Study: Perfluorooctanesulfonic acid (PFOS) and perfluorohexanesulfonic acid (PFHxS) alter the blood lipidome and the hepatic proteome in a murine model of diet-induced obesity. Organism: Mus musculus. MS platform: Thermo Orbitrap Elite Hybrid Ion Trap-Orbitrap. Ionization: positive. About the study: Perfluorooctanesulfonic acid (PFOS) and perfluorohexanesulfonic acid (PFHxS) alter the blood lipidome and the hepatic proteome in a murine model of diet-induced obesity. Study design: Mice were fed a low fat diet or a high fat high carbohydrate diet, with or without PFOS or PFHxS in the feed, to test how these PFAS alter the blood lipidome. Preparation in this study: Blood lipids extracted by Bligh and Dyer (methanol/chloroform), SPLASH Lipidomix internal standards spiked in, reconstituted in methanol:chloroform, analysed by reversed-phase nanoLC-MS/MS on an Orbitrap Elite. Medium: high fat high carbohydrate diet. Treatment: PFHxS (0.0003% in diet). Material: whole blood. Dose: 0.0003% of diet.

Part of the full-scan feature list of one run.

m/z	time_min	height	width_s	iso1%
547.057	38.68	4.9e3	151	-
454.293	38.68	1.3e3	32	-
533.042	38.68	1.1e3	21	-
694.943	38.68	1.1e3	22	-
392.293	38.68	9.7e2	85	-
387.290	38.68	9.1e2	24	-
436.282	38.68	9.0e2	22	-
396.068	38.68	8.4e2	18	-
405.960	38.72	1.5e3	127	-
415.357	38.72	1.3e3	161	-
427.283	38.72	1.3e3	17	-
672.427	38.72	1.2e3	20	-
769.151	38.72	8.2e2	38	-
545.078	38.74	6.3e3	186	37
455.120	38.74	5.6e3	186	-
545.114	38.74	1.6e3	144	-
369.336	38.74	1.4e3	103	-
363.022	38.74	9.3e2	67	-
493.031	38.74	9.1e2	37	-
457.083	38.76	2.1e3	186	-
797.319	38.76	1.7e3	7	-
468.308	38.76	1.5e3	48	-
483.151	38.76	1.3e3	34	-
450.298	38.76	1.2e3	29	-
1262.325	38.76	1.1e3	22	-
640.071	38.76	1.0e3	39	-
631.191	38.76	9.8e2	38	-
607.114	38.80	2.2e3	106	-
640.088	38.80	1.7e3	111	-
503.071	38.80	1.7e3	101	-
716.453	38.80	1.3e3	23	-
834.218	38.80	1.2e3	93	64
359.218	38.80	1.0e3	19	-
779.229	38.80	9.9e2	63	-
531.101	38.80	8.7e2	23	-
473.076	38.83	5.8e3	151	-
853.248	38.83	1.9e3	126	43
926.267	38.83	1.5e3	115	-
538.149	38.83	1.3e3	61	-
694.440	38.83	1.2e3	40	-
